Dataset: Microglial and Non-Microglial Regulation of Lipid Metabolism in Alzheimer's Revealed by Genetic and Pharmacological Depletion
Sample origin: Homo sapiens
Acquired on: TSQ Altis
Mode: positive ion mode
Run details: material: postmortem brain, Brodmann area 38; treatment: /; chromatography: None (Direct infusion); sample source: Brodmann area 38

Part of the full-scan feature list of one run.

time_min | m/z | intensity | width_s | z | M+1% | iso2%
0.48 | 943.4 | 3.1e5 | 16 | - | - | -
0.48 | 560.6 | 2.8e5 | 9 | - | - | -
0.48 | 968.6 | 2.8e5 | 10 | - | - | -
0.48 | 987.3 | 2.0e5 | 5 | - | - | -
0.50 | 511.1 | 4.8e5 | 32 | - | - | -
0.50 | 922.1 | 4.5e5 | 21 | - | - | -
0.50 | 940.8 | 4.0e5 | 25 | - | - | -
0.50 | 966.1 | 3.8e5 | 16 | 1 | 89 | -
0.50 | 962.2 | 3.6e5 | 12 | - | - | -
0.50 | 898.4 | 3.6e5 | 8 | - | - | -
0.50 | 920.3 | 3.3e5 | 8 | - | - | -
0.50 | 989.4 | 3.3e5 | 20 | - | - | -
0.50 | 532.0 | 3.0e5 | 12 | - | - | -
0.52 | 550.3 | 4.8e5 | 22 | - | - | -
0.52 | 839.8 | 4.7e5 | 18 | - | - | -
0.52 | 994.3 | 4.5e5 | 278 | 1 | 82 | -
0.52 | 894.5 | 3.1e5 | 31 | - | - | -
0.52 | 900.4 | 2.8e5 | 16 | - | - | -
0.53 | 985.4 | 4.0e5 | 34 | - | - | -
0.53 | 912.8 | 3.9e5 | 41 | - | - | -
0.53 | 876.5 | 3.9e5 | 13 | - | - | -
0.53 | 982.5 | 3.5e5 | 17 | - | - | -
0.53 | 935.7 | 3.3e5 | 5 | - | - | -
0.53 | 933.7 | 3.0e5 | 7 | - | - | -
0.55 | 921.6 | 4.5e5 | 19 | - | - | -
0.55 | 845.8 | 4.4e5 | 20 | - | - | -
0.55 | 554.4 | 4.4e5 | 24 | - | - | -
0.55 | 546.1 | 3.9e5 | 7 | - | - | -
0.55 | 520.1 | 3.7e5 | 24 | - | - | -
0.55 | 911.7 | 3.4e5 | 8 | - | - | -
0.55 | 926.4 | 2.2e5 | 7 | - | - | -
0.55 | 580.7 | 2.2e5 | 8 | - | - | -
0.57 | 859.0 | 4.6e5 | 279 | - | - | -
0.57 | 600.0 | 4.5e5 | 21 | - | - | -
0.57 | 805.0 | 4.4e5 | 13 | - | - | -
0.57 | 863.3 | 3.8e5 | 8 | - | - | -
0.57 | 975.5 | 3.5e5 | 30 | - | - | -
0.57 | 865.7 | 3.5e5 | 12 | - | - | -
0.58 | 886.8 | 4.1e5 | 14 | - | - | -
0.58 | 893.1 | 3.9e5 | 22 | - | - | -
0.58 | 924.5 | 3.6e5 | 12 | - | - | -
0.58 | 908.9 | 3.4e5 | 20 | - | - | -
0.58 | 906.7 | 3.4e5 | 10 | - | - | -
0.58 | 938.5 | 3.1e5 | 279 | - | - | -
0.60 | 896.6 | 4.6e5 | 15 | - | - | -
0.60 | 570.8 | 4.3e5 | 17 | - | - | -
0.60 | 941.8 | 3.6e5 | 11 | - | - | -
0.60 | 970.4 | 3.3e5 | 12 | - | - | -
0.60 | 910.9 | 3.1e5 | 10 | - | - | -
0.62 | 534.1 | 4.8e5 | 24 | - | - | -
0.62 | 927.4 | 4.7e5 | 8 | - | - | -
0.62 | 909.4 | 4.5e5 | 24 | - | - | -
0.62 | 958.6 | 3.5e5 | 15 | - | - | -
0.62 | 968.5 | 3.5e5 | 301 | - | - | -
0.62 | 530.1 | 3.2e5 | 26 | - | - | -
0.62 | 867.3 | 3.1e5 | 8 | - | - | -
0.62 | 990.3 | 2.9e5 | 16 | - | - | -
0.63 | 718.0 | 4.6e5 | 13 | - | - | -
0.63 | 589.7 | 4.1e5 | 9 | - | - | -
0.63 | 899.7 | 3.9e5 | 38 | - | - | -
0.63 | 950.4 | 3.8e5 | 26 | - | - | -
0.63 | 978.2 | 2.9e5 | 9 | - | - | -
0.65 | 822.0 | 4.8e5 | 24 | - | - | -
0.65 | 898.8 | 4.1e5 | 24 | - | - | -
0.65 | 905.7 | 4.1e5 | 17 | - | - | -
0.65 | 874.1 | 4.0e5 | 29 | - | - | -
0.65 | 901.4 | 4.0e5 | 16 | - | - | -
0.65 | 973.6 | 3.8e5 | 287 | - | - | -
0.65 | 508.1 | 3.7e5 | 27 | - | - | -
0.65 | 964.7 | 3.5e5 | 18 | - | - | -
0.65 | 913.2 | 3.4e5 | 8 | - | - | -
0.65 | 986.0 | 3.1e5 | 10 | - | - | -
0.67 | 951.5 | 4.7e5 | 17 | - | - | -
0.67 | 828.7 | 4.6e5 | 8 | - | - | -
0.67 | 960.1 | 4.0e5 | 13 | - | - | -
0.67 | 988.8 | 3.1e5 | 13 | - | - | -
0.67 | 968.1 | 2.4e5 | 5 | - | - | -
0.67 | 977.4 | 2.2e5 | 6 | - | - | -
0.68 | 997.7 | 4.7e5 | 298 | 1 | 76 | -
0.68 | 538.5 | 4.5e5 | 31 | - | - | -
0.68 | 889.8 | 4.1e5 | 10 | - | - | -
0.68 | 843.1 | 4.1e5 | 7 | - | - | -
0.68 | 935.2 | 4.0e5 | 42 | - | - | -
0.68 | 870.9 | 3.7e5 | 283 | - | - | -
0.68 | 936.6 | 3.6e5 | 330 | - | - | -
0.68 | 873.5 | 3.6e5 | 19 | - | - | -
0.68 | 508.3 | 3.5e5 | 14 | - | - | -
0.68 | 558.1 | 3.2e5 | 18 | - | - | -
0.70 | 810.0 | 4.3e5 | 15 | - | - | -
0.70 | 540.2 | 4.2e5 | 29 | - | - | -
0.70 | 567.8 | 4.2e5 | 11 | - | - | -
0.70 | 941.3 | 3.6e5 | 10 | - | - | -
0.70 | 882.5 | 3.5e5 | 18 | - | - | -
0.70 | 957.1 | 3.5e5 | 272 | 1 | 95 | -
0.70 | 980.9 | 3.3e5 | 13 | 1 | 92 | -
0.70 | 983.4 | 3.0e5 | 29 | - | - | -
0.72 | 560.9 | 4.3e5 | 9 | - | - | -
0.72 | 993.3 | 3.8e5 | 277 | - | - | -
0.72 | 963.7 | 3.8e5 | 4 | - | - | -
0.72 | 984.4 | 3.6e5 | 43 | - | - | -
